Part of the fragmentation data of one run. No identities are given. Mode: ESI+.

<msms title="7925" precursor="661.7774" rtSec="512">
<mz_values>40.9397 56.0522 70.0700 71.0759 72.0818 74.0628 84.0480 86.0973 87.0585 102.0602 104.0604 129.1057 185.1119 197.1350 201.1330 202.0489 227.1001 240.1572 243.1414 260.1197 284.0418 284.7173 457.7791 466.0035 466.1734 466.2766 468.2148 496.4657 520.2801 526.0597 527.6888 546.5366 559.2822 563.9883 583.3288 634.3625</mz_values>
<intensity_values>0.24 0.24 0.37 0.24 0.48 0.37 0.48 1.00 0.24 0.37 0.24 0.48 0.24 0.24 0.24 0.24 0.24 0.24 0.24 0.37 0.13 0.13 0.24 0.24 0.13 0.13 0.13 0.24 0.24 0.24 0.24 0.24 0.24 0.24 0.24 0.24</intensity_values>
</msms>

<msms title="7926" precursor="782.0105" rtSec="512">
<mz_values>70.0665 72.0866 84.0828 86.0986 102.0630 104.0532 116.0981 127.0873 129.1009 130.1041 149.0802 159.0835 187.1520 201.1211 214.1612 229.1251 244.0890 260.1152 283.3222 412.2557 466.7927 468.2969 494.2261 553.3587 581.4872 603.3751 659.9957 667.4687 682.6547 682.9118 683.4077 683.8964 686.7403 702.8245 703.8755 710.0823</mz_values>
<intensity_values>0.79 0.40 0.60 0.79 0.40 0.60 0.40 0.40 0.40 0.40 0.60 0.40 0.60 0.40 0.40 0.40 0.40 1.00 0.40 0.40 0.40 0.40 0.40 0.40 0.40 0.40 0.40 0.40 0.40 0.40 0.40 0.40 0.40 0.40 0.40 0.40</intensity_values>
</msms>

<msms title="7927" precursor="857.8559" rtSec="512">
<mz_values>70.0641 72.0818 86.1012 102.0559 104.0547 129.1057 163.0680 215.1454 230.1452 256.1345 260.1152 262.1205 313.1680 325.1181 678.4093 678.7424 679.0829 679.4089 683.1725 781.6390 781.8237 782.0084 784.5021 790.0186 791.0143 797.9862 817.2242 817.3528 817.4814 817.6100 817.7305 817.8470 817.9717 828.4595 855.8860 856.0957</mz_values>
<intensity_values>0.58 1.00 0.99 0.58 0.58 0.81 0.44 0.44 0.29 0.29 0.58 0.29 0.29 0.44 0.44 0.58 0.92 0.44 0.44 0.58 0.74 0.58 0.29 0.29 0.29 0.29 0.29 0.44 0.58 0.58 0.58 0.29 0.29 0.44 0.44 0.58</intensity_values>
</msms>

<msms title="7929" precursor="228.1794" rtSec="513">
<mz_values>64.0796 70.0654 83.1025 95.0630 101.0223 101.9610 109.0477 110.0479 126.0108 127.9540 150.9066 151.0499 151.8039 152.1903 153.0601 155.0574 155.9652 157.1998 157.9513 158.0873 161.0252 164.0946 165.1296 165.8763 166.0664 169.1503 170.7994 171.0309 174.0101 174.8714 178.8523 180.0308 188.1360 206.1329 209.8154 214.2170</mz_values>
<intensity_values>0.50 1.00 0.50 1.00 0.50 0.50 0.50 0.50 0.50 0.50 0.43 0.43 0.43 0.43 0.43 0.43 0.43 0.43 0.43 0.43 0.43 0.43 0.43 0.50 0.43 0.50 0.43 0.50 0.43 0.43 0.43 0.43 0.43 0.43 0.43 0.50</intensity_values>
</msms>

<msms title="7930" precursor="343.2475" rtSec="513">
<mz_values>58.0650 84.0881 85.9997 98.0318 98.9523 110.0745 123.0562 128.0780 131.0566 135.1276 139.0636 156.0688 172.9476 177.8519 215.1622 219.9547 221.0419 223.8338 224.0000 224.2377 225.9498 229.0148 240.2381 241.7303 248.1151 248.8306 251.1171 251.7722 252.0332 252.7477 266.1705 267.1275 288.8158 315.6654 328.0062 329.1576</mz_values>
<intensity_values>0.67 0.33 0.33 0.33 0.33 0.33 0.33 0.67 0.67 0.33 0.33 0.67 0.67 0.33 0.33 0.33 0.29 0.29 0.29 0.29 0.29 0.33 1.00 0.33 0.29 0.29 0.29 0.29 0.29 0.29 0.33 0.33 0.33 0.33 0.33 0.33</intensity_values>
</msms>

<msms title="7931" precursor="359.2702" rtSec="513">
<mz_values>46.0653 58.0554 61.0847 70.0666 71.0630 72.0795 73.0876 84.0868 85.0276 86.0962 102.0617 122.8738 124.0841 125.0708 128.0350 143.0964 144.0917 152.0776 154.0842 172.0893 176.1281 182.8210 184.0811 185.0835 208.0603 209.1218 244.1706 250.2537 259.0016 261.0230 269.2402 282.1529 300.1819 341.1284 342.1129 359.2737</mz_values>
<intensity_values>0.13 0.13 0.13 0.26 0.13 0.26 0.26 0.13 0.13 0.13 0.13 0.13 0.13 0.13 0.13 0.13 0.13 0.13 0.13 0.26 0.13 0.13 0.64 0.51 0.13 0.13 0.26 0.13 0.13 0.13 0.13 0.13 0.13 0.26 0.26 1.00</intensity_values>
</msms>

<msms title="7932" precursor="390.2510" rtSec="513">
<mz_values>53.0282 73.9166 102.0603 111.0853 116.9539 117.8371 124.8885 129.1395 130.0578 136.0424 173.0955 211.0345 254.1102 255.1507 257.8765 258.9609 260.1337 260.8346 261.1661 267.1321 276.9132 285.2349 290.0782 293.0250 294.2219 295.1555 296.9304 297.1896 299.0580 300.8689 301.1615 302.1403 342.0973 359.1139 373.2129 373.8322</mz_values>
<intensity_values>0.50 0.50 0.50 0.50 0.50 0.50 0.50 0.50 0.50 0.50 0.50 0.50 0.50 0.43 0.43 0.50 1.00 0.43 0.43 0.50 0.50 0.43 0.50 0.43 0.43 0.43 0.43 0.50 0.43 0.43 0.43 0.50 0.50 0.50 1.00 0.50</intensity_values>
</msms>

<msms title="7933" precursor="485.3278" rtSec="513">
<mz_values>63.9132 70.0666 72.0843 86.0988 97.0297 122.1008 124.0810 129.1059 152.0793 216.2541 227.0497 240.1575 257.9420 297.8150 315.0415 339.2543 356.0762 357.2626 359.7346 360.2173 360.3773 361.3625 361.9424 365.3809 366.3271 366.7065 366.9353 367.1480 369.8998 370.3513 393.4850 426.2496 442.2686 463.4654 483.8220 485.3286</mz_values>
<intensity_values>0.04 0.04 0.04 0.09 0.09 0.04 0.04 0.04 0.04 0.04 0.04 0.04 0.04 0.04 0.04 0.09 0.04 0.04 0.04 0.04 0.04 0.04 0.04 0.04 0.04 0.04 0.04 0.04 0.04 0.04 0.04 0.04 0.04 0.04 0.04 1.00</intensity_values>
</msms>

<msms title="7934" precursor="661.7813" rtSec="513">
<mz_values>70.0678 86.0988 102.0589 104.0577 129.0740 134.0824 141.9304 143.1216 144.9500 152.1521 157.0676 157.9636 187.1484 203.1054 215.1416 219.8713 236.9039 244.1003 260.1156 301.0859 317.3556 339.1793 343.2185 354.1879 365.2466 367.0537 442.3099 458.0385 474.2039 485.3224 485.9759 493.9613 498.7518 515.8824 522.2959 524.9909</mz_values>
<intensity_values>1.00 1.00 0.67 1.00 0.33 0.33 0.33 0.33 0.33 0.33 0.33 0.33 0.33 0.33 0.33 0.67 0.33 0.33 0.67 0.33 0.33 0.33 0.33 0.33 0.33 0.33 0.67 0.33 0.33 1.00 0.33 0.33 0.33 0.33 0.33 0.33</intensity_values>
</msms>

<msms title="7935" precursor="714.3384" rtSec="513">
<mz_values>70.0654 72.0843 84.0494 86.0975 102.0575 104.0548 120.0842 129.1027 149.0718 186.1251 187.1542 201.1314 229.1275 243.1330 260.1111 287.1821 373.1966 431.2372 442.3070 442.8244 464.8188 510.8546 526.9989 546.1367 546.3206 546.7313 556.9921 602.3752 614.4141 654.0959 654.2757 682.4135 682.6667 682.9091 702.1774 714.3365</mz_values>
<intensity_values>0.57 1.00 0.43 0.64 0.89 0.44 0.15 0.39 0.23 0.15 0.15 0.23 0.23 0.15 0.90 0.15 0.31 0.15 0.15 0.15 0.15 0.15 0.23 0.23 0.31 0.31 0.23 0.23 0.23 0.31 0.31 0.23 0.23 0.31 0.23 0.23</intensity_values>
</msms>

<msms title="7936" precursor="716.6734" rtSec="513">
<mz_values>70.0654 71.0713 72.0855 84.0829 86.0975 91.0597 104.0548 129.1075 149.0787 156.0793 187.1446 243.0848 260.1133 271.1715 272.8520 275.9529 276.8243 279.3390 279.7032 300.1308 373.2075 477.5855 546.3304 553.1943 554.6827 557.7618 611.4184 612.8475 652.9535 653.9810 656.3875 664.0321 709.9298 711.6459 714.1449 716.6823</mz_values>
<intensity_values>0.62 0.31 0.47 0.31 1.00 0.31 0.62 0.47 0.47 0.31 0.31 0.31 0.78 0.16 0.16 0.16 0.16 0.16 0.16 0.31 0.31 0.31 0.31 0.16 0.16 0.31 0.31 0.31 0.47 0.31 0.31 0.31 0.31 0.31 0.31 0.31</intensity_values>
</msms>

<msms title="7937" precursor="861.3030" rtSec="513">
<mz_values>176.1188 312.9894 319.7234 325.3087 326.1685 333.3396 335.3904 339.6945 349.8583 351.0685 354.3651 357.2626 357.7250 357.9855 358.2675 368.1827 368.9760 369.2460 370.1350 492.4913 587.7574 716.5167 716.6672 721.2419 727.0811 727.3956 729.2048 729.4325 734.7027 737.3945 738.8760 757.9066 760.9623 814.8127 831.7851 861.3024</mz_values>
<intensity_values>0.50 0.25 0.25 0.25 0.25 0.25 0.25 0.25 0.25 0.25 0.25 0.25 0.25 0.25 0.25 0.25 0.25 0.25 0.25 0.50 0.50 0.50 0.50 0.25 0.25 0.25 0.25 0.25 0.25 0.25 0.25 0.50 0.50 0.50 0.50 1.00</intensity_values>
</msms>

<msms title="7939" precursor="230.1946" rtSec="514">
<mz_values>44.0514 55.0551 57.0680 58.0704 60.0435 68.0497 70.0666 71.0511 72.0855 73.0276 81.0717 82.0693 84.0829 95.0890 97.0283 98.0986 100.0781 107.0871 110.1010 112.1112 124.0826 142.0912 144.1035</mz_values>
<intensity_values>0.02 0.03 0.02 0.03 0.02 0.02 0.10 0.03 0.03 0.02 0.02 0.24 0.87 0.03 0.02 0.39 0.21 0.02 0.03 0.02 0.04 1.00 0.07</intensity_values>
</msms>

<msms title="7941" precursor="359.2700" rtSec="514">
<mz_values>70.0690 71.0713 72.0831 73.0829 76.0389 84.0804 86.0897 124.0795 142.0879 143.0965 152.0760 153.0724 159.0696 172.0876 176.1264 184.0832 185.0856 208.0199 211.8255 214.9171 216.9078 219.9027 221.1508 228.1353 230.1606 231.1702 237.9695 239.1069 244.1554 272.2002 284.1870 295.1992 313.1388 341.1131 342.1053 359.2713</mz_values>
<intensity_values>0.08 0.08 0.12 0.16 0.08 0.22 0.08 0.08 0.08 0.12 0.12 0.08 0.08 0.08 0.08 0.46 0.33 0.08 0.08 0.08 0.04 0.04 0.04 0.08 0.12 0.08 0.08 0.08 0.08 0.08 0.08 0.08 0.08 0.08 0.20 1.00</intensity_values>
</msms>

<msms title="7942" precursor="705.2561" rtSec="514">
<mz_values>70.0666 72.0819 75.0337 84.0456 86.0988 102.0590 121.0456 129.1028 135.8213 143.0478 180.2195 190.9028 195.9612 201.1275 226.1930 252.8462 257.0401 260.1226 299.1433 303.1576 305.8798 308.3575 310.2112 359.2713 373.2077 380.4207 418.9694 431.5178 482.8893 506.4397 518.5356 584.9231 612.6462 650.8297 657.7786 673.5547</mz_values>
<intensity_values>0.50 1.00 0.50 0.76 0.76 0.76 0.50 0.50 0.50 0.50 0.50 0.50 0.50 0.50 0.50 0.50 0.26 0.50 0.50 0.50 0.26 0.26 0.26 0.50 0.50 0.50 0.50 0.50 0.50 0.50 0.50 0.50 0.50 0.50 0.50 0.50</intensity_values>
</msms>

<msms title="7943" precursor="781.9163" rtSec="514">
<mz_values>84.0443 86.1027 96.1334 104.0563 230.1329 260.1271 266.0950 284.2580 288.8638 303.0378 481.3741 487.2722 501.6754 502.2169 504.2125 505.2386 506.5315 517.8094 589.9644 612.9662 618.8781 622.0076 625.2856 630.7763 680.0480 683.4166 701.0835 703.5155 713.7549 713.9877 714.1868 734.4404 766.3301 774.7722 775.3903 781.9198</mz_values>
<intensity_values>0.50 0.76 0.50 0.76 0.50 0.50 0.50 0.50 0.50 0.50 0.50 0.50 0.26 0.26 0.26 0.26 0.26 0.50 0.50 0.50 0.50 0.50 0.50 0.50 0.50 0.50 0.50 0.50 0.50 0.50 0.76 0.50 0.50 0.50 0.50 1.00</intensity_values>
</msms>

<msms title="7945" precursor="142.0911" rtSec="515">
<mz_values>40.9866 42.0351 43.0313 44.0523 55.0541 56.9832 58.0233 62.0097 68.0509 69.0493 70.0325 80.0500 82.0681 83.0014 86.8660 87.0901 89.0142 96.0535 97.0810 99.8941 100.0768 100.9814 103.9030 104.0047 104.8995 105.9211 106.1020 107.0348 107.8813 107.9952 108.9260 109.0434 111.9566 120.1197 135.1146 138.8649</mz_values>
<intensity_values>0.14 0.14 0.14 1.00 0.14 0.14 0.14 0.14 0.28 0.14 0.14 0.14 0.14 0.14 0.14 0.14 0.14 0.14 0.14 0.21 0.14 0.14 0.07 0.07 0.07 0.07 0.07 0.07 0.07 0.07 0.07 0.07 0.14 0.14 0.14 0.14</intensity_values>
</msms>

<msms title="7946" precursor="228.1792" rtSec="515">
<mz_values>41.0406 43.0553 46.0663 57.0702 60.0784 70.0655 71.0701 72.0843 73.0625 84.0830 95.0616 98.9762 107.1105 109.0801 110.8471 111.0587 112.0518 115.8562 120.1567 124.0764 127.9588 135.0738 138.1074 139.0156 146.0146 154.0599 168.1048 170.8546 176.0704 176.8489 182.0960 184.0813 203.0915 209.8726 211.1511 220.0299</mz_values>
<intensity_values>0.14 0.14 0.14 0.14 0.14 1.00 0.14 0.14 0.14 0.21 0.34 0.14 0.14 0.14 0.14 0.14 0.14 0.14 0.14 0.14 0.14 0.14 0.14 0.14 0.21 0.14 0.14 0.14 0.14 0.14 0.14 0.14 0.14 0.14 0.14 0.14</intensity_values>
</msms>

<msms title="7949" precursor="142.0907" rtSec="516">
<mz_values>45.0466 48.9113 58.9885 59.9607 62.9862 64.9589 65.9218 69.0468 71.9530 76.9261 82.0692 83.9605 84.0841 85.9801 90.9349 95.1218 95.9171 96.0740 97.0130 98.9732 100.0639 102.9909 104.0719 105.1327 106.8995 107.8942 109.9122 110.0759 112.0085 113.0431 114.0584 115.9075 118.0155 121.9548 123.0872 124.8586</mz_values>
<intensity_values>1.00 1.00 0.86 0.86 1.00 0.86 0.86 1.00 1.00 1.00 1.00 1.00 1.00 0.86 0.86 0.86 0.86 0.86 0.86 0.86 0.86 0.86 1.00 0.86 0.86 0.86 0.86 0.86 0.86 0.86 0.86 0.86 0.86 1.00 0.86 0.86</intensity_values>
</msms>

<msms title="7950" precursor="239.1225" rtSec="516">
<mz_values>41.0693 48.9054 50.9630 52.0077 60.9145 71.0191 71.9518 72.0544 83.0090 94.0502 98.9788 105.0722 108.9405 110.0950 113.1208 117.0009 119.0514 121.9423 122.0883 122.9376 137.0604 148.0166 152.0428 161.0768 166.1478 178.0974 180.9804 186.0636 186.8235 192.1122 193.0346 199.0478 200.7726 221.1755 223.1130 235.0191</mz_values>
<intensity_values>0.20 0.17 0.17 0.17 0.20 0.20 0.20 0.20 0.20 0.20 1.00 0.20 0.20 0.20 0.20 0.20 0.20 0.20 0.20 0.20 0.20 0.20 0.20 0.20 0.20 0.20 0.20 0.20 0.20 0.20 0.20 0.20 0.20 0.20 0.20 0.20</intensity_values>
</msms>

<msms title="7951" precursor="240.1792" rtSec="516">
<mz_values>41.0684 45.0352 48.9349 54.0586 54.9102 55.9219 56.9682 73.0287 73.9709 81.1007 95.0903 96.0864 98.9760 99.9108 102.0971 112.0799 121.0826 125.0439 134.0563 138.9673 149.0236 149.8190 154.0422 176.1391 180.0665 180.9823 189.0661 191.1880 195.0785 202.1789 205.9209 227.2379 229.8022 233.2149 233.9151 236.8907</mz_values>
<intensity_values>0.33 0.67 0.33 0.29 0.33 0.29 0.33 1.00 0.33 0.33 0.33 0.33 0.33 0.33 0.33 0.33 0.33 0.33 0.67 0.67 0.33 0.67 0.33 0.33 0.33 0.33 0.33 0.33 0.33 0.33 0.33 0.33 0.67 0.33 0.33 0.33</intensity_values>
</msms>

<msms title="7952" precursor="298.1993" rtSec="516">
<mz_values>98.9774 121.0810 136.0685 136.9338 148.0884 161.0750 165.0933 166.1007 176.0925 178.1011 193.1127 194.0983 195.1315 222.0982 239.1196 262.9358</mz_values>
<intensity_values>0.03 0.03 0.05 0.07 0.03 0.03 0.09 0.35 0.03 0.23 1.00 0.07 0.09 0.03 0.60 0.03</intensity_values>
</msms>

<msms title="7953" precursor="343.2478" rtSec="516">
<mz_values>58.0649 62.0340 70.0677 84.0893 97.0324 100.0780 101.9694 103.0964 113.1088 122.8519 125.1209 126.0928 128.0779 129.1010 136.0603 156.0757 157.0111 161.0572 165.0753 166.0989 169.1356 170.1185 172.9530 178.1086 193.1166 195.1276 215.1476 217.7486 222.9724 239.1283 240.2422 242.1564 243.7950 255.1033 258.1833 265.9479</mz_values>
<intensity_values>1.00 0.20 0.40 0.60 0.40 0.60 0.20 0.20 0.20 0.20 0.20 0.20 1.00 0.20 0.20 0.60 0.20 0.20 0.20 0.40 0.40 0.20 0.20 0.20 1.00 0.20 0.60 0.20 0.20 0.80 0.60 0.20 0.20 0.20 0.20 0.40</intensity_values>
</msms>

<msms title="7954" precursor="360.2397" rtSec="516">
<mz_values>40.9928 46.9740 59.9052 72.0818 84.0777 86.9916 95.0697 97.9705 99.0263 115.8636 122.0898 128.0699 142.0927 143.9954 160.0137 173.0972 184.0829 185.0738 194.0748 203.1452 207.2136 214.9621 219.0280 221.2089 256.8955 269.8145 270.1216 270.9075 272.1349 292.1930 310.6663 311.9755 317.9364 325.1968 333.7808 343.2078</mz_values>
<intensity_values>0.50 0.50 0.43 0.50 0.50 1.00 0.50 0.50 0.50 0.50 0.50 0.50 0.50 0.50 0.50 0.50 1.00 0.50 0.50 0.50 0.50 1.00 0.50 0.50 0.50 0.43 0.43 0.43 0.50 0.50 0.50 0.50 0.50 0.50 0.50 1.00</intensity_values>
</msms>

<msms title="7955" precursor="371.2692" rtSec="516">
<mz_values>46.0672 55.0551 57.0690 70.0642 71.0913 84.0841 100.0780 101.0617 111.0452 123.9228 128.0779 128.9350 129.0579 130.0993 136.0701 137.1147 162.0557 164.9958 165.8979 168.8907 173.1398 183.1212 207.8047 211.0262 218.2196 218.9656 233.0261 234.9114 238.0862 239.0326 239.1565 240.1007 243.1722 271.1435 317.7184 371.2738</mz_values>
<intensity_values>0.07 0.14 0.14 0.14 0.14 0.28 0.14 0.35 0.35 0.07 0.07 0.07 0.59 0.07 0.07 0.07 0.07 0.07 0.07 0.07 0.07 0.07 0.07 0.07 0.07 0.07 0.07 0.14 0.07 0.07 0.14 0.07 0.14 0.14 0.14 1.00</intensity_values>
</msms>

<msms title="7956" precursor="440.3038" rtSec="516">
<mz_values>57.0701 83.0512 127.0509 129.0563 129.8702 130.0480 130.9037 141.8416 146.1333 147.0998 150.0927 151.1102 154.9680 156.8826 174.9251 180.7857 217.1559 235.1915 246.1530 246.2677 249.0632 250.0001 260.1516 264.9656 313.2826 320.9531 324.9308 325.0372 325.2298 328.8769 330.9113 331.3665 333.3265 349.7108 371.2792 440.3079</mz_values>
<intensity_values>0.37 0.37 0.18 0.18 0.18 0.18 0.18 0.18 0.18 0.18 0.18 0.18 0.18 0.18 0.18 0.18 0.18 0.18 0.18 0.18 0.18 0.18 0.18 0.18 0.37 0.18 0.18 0.18 0.18 0.18 0.18 0.18 0.18 0.18 0.37 1.00</intensity_values>
</msms>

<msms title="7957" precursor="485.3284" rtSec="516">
<mz_values>70.0665 72.0854 84.0828 117.0724 122.0712 124.0824 129.1074 142.0961 147.0794 152.0723 280.1802 324.9080 339.2566 357.2650 398.2718 409.2197 426.2492 440.2990 468.3063 483.8278 485.3313</mz_values>
<intensity_values>0.01 0.01 0.01 0.01 0.01 0.01 0.01 0.01 0.01 0.01 0.01 0.01 0.03 0.04 0.01 0.01 0.03 0.01 0.01 0.01 1.00</intensity_values>
</msms>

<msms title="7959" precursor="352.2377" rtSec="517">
<mz_values>43.0488 46.0663 84.0416 86.1013 146.9891 149.9034 150.9911 151.1102 151.8315 154.1033 179.0928 184.0772 186.0291 188.1031 189.0372 192.9585 193.8263 196.8215 197.8402 199.1212 200.2194 201.0396 201.2289 201.8714 202.7949 204.8756 205.2117 206.0601 243.0627 296.3372 296.8479 297.7590 334.1893 340.1400 347.2160 352.2332</mz_values>
<intensity_values>0.36 0.71 0.36 0.36 0.19 0.19 0.19 0.19 0.19 0.19 0.36 0.36 0.54 0.19 0.36 0.19 0.19 0.19 0.19 0.36 0.19 0.19 0.36 0.19 0.19 0.19 0.19 0.36 0.36 0.19 0.19 0.19 0.71 0.36 0.36 1.00</intensity_values>
</msms>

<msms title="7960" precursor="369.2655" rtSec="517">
<mz_values>58.0660 70.0677 84.0816 116.1103 126.0944 128.1097 129.1026 144.1068 150.0944 196.1045 213.1281 226.1588 240.1813 241.1624 258.1879 296.2066 324.2017 351.2553 369.2647</mz_values>
<intensity_values>0.04 0.01 0.19 0.02 0.01 0.03 0.01 0.02 0.01 0.01 0.01 0.01 0.01 0.15 0.01 0.02 0.02 0.01 1.00</intensity_values>
</msms>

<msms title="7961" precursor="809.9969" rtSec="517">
<mz_values>45.0635 58.0660 72.0818 84.0816 86.1026 102.0603 118.0369 129.1058 157.9424 183.9895 219.0946 220.1505 231.9976 241.1777 244.7615 257.3147 260.3172 298.2418 352.2727 369.2674 416.1689 427.2509 433.9437 435.8604 453.2743 496.3283 503.5336 519.1880 563.3448 581.0404 661.0798 681.0260 684.3455 695.8085 697.4591 700.9709</mz_values>
<intensity_values>0.07 0.07 0.07 0.07 0.07 0.07 0.07 0.07 0.07 0.07 0.07 0.07 0.07 0.07 0.07 0.07 0.07 0.07 0.07 1.00 0.07 0.07 0.07 0.07 0.07 0.07 0.07 0.07 0.07 0.07 0.07 0.07 0.07 0.07 0.07 0.07</intensity_values>
</msms>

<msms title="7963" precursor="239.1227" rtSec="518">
<mz_values>44.0523 45.0353 49.9875 54.9884 56.0544 56.9650 57.0690 71.9519 84.0803 88.0395 91.0543 95.0862 95.9722 96.0823 96.9992 98.0999 98.9774 110.0980 121.0795 122.0899 123.0592 126.0612 127.0668 133.0802 136.9338 138.9724 148.0525 165.0952 166.1025 178.1068 183.0851 193.1128 195.1296 205.1171 221.1735 239.1218</mz_values>
<intensity_values>0.05 0.05 0.03 0.03 0.03 0.03 0.04 0.04 0.05 0.03 0.03 0.04 0.03 0.04 0.04 0.03 1.00 0.04 0.04 0.05 0.04 0.04 0.04 0.04 0.12 0.05 0.05 0.05 0.05 0.07 0.07 0.14 0.04 0.04 0.05 0.05</intensity_values>
</msms>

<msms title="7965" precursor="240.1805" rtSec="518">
<mz_values>58.0703 73.0288 90.0353 98.9761 99.9839 134.0710 152.0810 162.9480 171.0474 171.9418 172.9291 173.0456 173.1806 174.8416 175.0387 176.0199 176.8058 177.0039 177.2003 178.1275 179.8121 180.0892 180.9748 181.1072 182.9331 186.0848 187.1945 188.0569 188.1726 190.0065 194.1160 198.9766 199.7981 213.8325 226.1759 231.7387</mz_values>
<intensity_values>0.50 0.50 0.50 1.00 0.50 0.50 0.50 0.50 0.43 0.43 0.43 0.43 0.43 0.43 0.43 0.43 0.43 0.43 0.43 0.50 0.43 0.43 0.50 0.43 0.43 0.43 0.43 0.43 0.43 0.43 0.50 0.50 0.50 0.50 0.50 0.50</intensity_values>
</msms>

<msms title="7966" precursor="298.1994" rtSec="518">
<mz_values>43.0184 94.0585 122.0728 133.0818 136.0686 136.9355 148.0902 161.0787 165.0935 166.1008 178.1031 193.1168 194.0965 195.1297 222.0941 239.1263 243.2469 244.9266 262.9383 298.2031</mz_values>
<intensity_values>0.03 0.03 0.03 0.05 0.05 0.06 0.05 0.03 0.12 0.37 0.20 1.00 0.16 0.06 0.03 0.79 0.03 0.03 0.03 0.03</intensity_values>
</msms>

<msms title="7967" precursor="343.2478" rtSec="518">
<mz_values>58.0650 70.0654 84.0829 98.9775 100.0767 100.9629 101.1127 128.0748 129.1075 136.9421 138.0561 142.0024 145.1835 145.9805 148.1603 149.1010 150.9980 153.1436 153.8575 155.1204 156.0688 156.9267 162.9552 164.0640 178.0994 179.1249 193.1207 207.1146 215.1436 224.1030 239.1263 240.2446 266.0214 266.1613 307.1541 343.2497</mz_values>
<intensity_values>0.49 0.27 0.20 0.08 0.41 0.12 0.08 1.00 0.08 0.04 0.04 0.04 0.04 0.04 0.04 0.04 0.04 0.04 0.08 0.04 0.20 0.04 0.08 0.04 0.08 0.08 0.12 0.08 0.28 0.08 0.25 0.16 0.08 0.08 0.08 0.82</intensity_values>
</msms>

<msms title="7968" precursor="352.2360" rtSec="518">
<mz_values>46.0634 58.0650 98.9509 99.0977 104.0190 110.1290 111.0616 112.0070 114.8569 128.1114 130.0433 131.0662 131.8380 133.8758 136.9141 139.0768 140.0198 143.1805 158.1580 165.8220 168.9968 170.8452 171.0713 178.9011 180.1251 180.9314 184.0868 192.1181 194.0612 205.9977 214.0257 241.1647 243.0540 263.9305 343.2627 350.3210</mz_values>
<intensity_values>1.00 1.00 1.00 1.00 0.50 0.50 0.50 0.50 0.50 0.50 0.50 0.50 0.50 0.50 0.50 0.50 0.50 0.50 0.50 0.50 0.50 0.50 0.50 0.50 0.50 0.50 0.50 1.00 0.50 0.50 1.00 1.00 1.00 0.50 1.00 1.00</intensity_values>
</msms>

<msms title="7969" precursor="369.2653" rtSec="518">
<mz_values>58.0661 70.0642 84.0829 116.1119 126.0944 128.1098 144.1035 150.0945 168.1046 213.1344 226.1653 240.1771 241.1625 258.1857 296.2115 324.2044 351.2581 369.2648</mz_values>
<intensity_values>0.03 0.01 0.19 0.02 0.01 0.02 0.02 0.01 0.01 0.01 0.01 0.01 0.14 0.01 0.01 0.02 0.01 1.00</intensity_values>
</msms>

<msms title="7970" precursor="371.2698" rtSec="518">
<mz_values>58.0661 71.0867 83.0577 84.0855 100.0795 101.0604 110.0759 111.0483 116.1104 126.0960 129.0596 154.0842 156.0828 157.0412 159.0447 161.0430 162.0612 174.0527 177.8257 180.1213 186.8044 188.8383 189.1261 192.0363 193.1656 195.0649 209.0974 233.9475 241.1647 243.1702 258.1947 296.2043 324.2094 326.2141 353.7119 369.2702</mz_values>
<intensity_values>0.11 0.06 0.04 0.09 0.04 0.12 0.04 0.06 0.04 0.04 0.15 0.02 0.04 0.02 0.02 0.04 0.06 0.04 0.02 0.04 0.02 0.02 0.02 0.02 0.02 0.02 0.04 0.04 0.16 0.06 0.04 0.04 0.04 0.06 0.04 1.00</intensity_values>
</msms>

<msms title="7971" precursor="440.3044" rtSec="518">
<mz_values>84.0816 127.0906 143.1351 145.9092 148.1415 154.9069 167.0058 168.1702 173.0863 173.9100 207.9954 212.8985 213.0933 216.7959 234.7672 251.7833 252.8303 256.1776 257.9780 259.1350 264.2617 265.9229 269.9394 270.1795 270.9864 271.1784 272.1327 321.7318 328.3753 333.3729 336.3871 345.0930 349.9844 355.8747 355.9807 371.2795</mz_values>
<intensity_values>0.50 0.25 0.25 0.25 0.25 0.25 0.25 0.25 0.50 0.25 0.25 0.25 0.25 0.25 0.25 0.25 0.25 0.25 0.25 0.25 0.25 0.25 0.25 0.25 0.25 0.25 0.25 0.25 0.25 0.25 0.25 0.50 0.50 0.25 0.25 1.00</intensity_values>
</msms>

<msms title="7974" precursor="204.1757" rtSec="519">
<mz_values>43.0184 46.0663 60.0478 61.0144 69.0352 70.0654 71.0630 72.0580 79.0547 79.8966 82.9988 84.0443 85.0289 89.0897 97.0339 98.9887 101.0223 102.0603 102.9696 105.0593 106.1120 108.0330 111.0912 112.0041 112.1082 117.0786 126.0597 127.9635 129.1059 130.0898 138.0578 140.0215 144.0731 149.1439 159.1440 171.2184</mz_values>
<intensity_values>0.32 0.32 0.22 0.22 0.22 0.32 0.68 0.22 0.22 0.22 0.22 1.00 0.43 0.32 0.22 0.54 0.22 0.22 0.43 0.11 0.11 0.11 0.11 0.22 0.11 0.22 0.43 0.22 0.22 0.22 0.54 0.22 0.22 0.22 0.22 0.22</intensity_values>
</msms>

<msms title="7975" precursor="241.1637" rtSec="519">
<mz_values>98.9789 223.9831</mz_values>
<intensity_values>1.00 0.03</intensity_values>
</msms>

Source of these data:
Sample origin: Homo sapiens
Mass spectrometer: ABI Sciex 6600 TripleTOF
Material: breast cancer cells
Genotype: wild type
Strain: MCF-7
Run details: treatment: Wild-type; sample source: MCF-7 cell; chromatography: Reversed phase; ACQUITY UPLC BEH Amide (100 x 2.1mm,1.7um)
Project: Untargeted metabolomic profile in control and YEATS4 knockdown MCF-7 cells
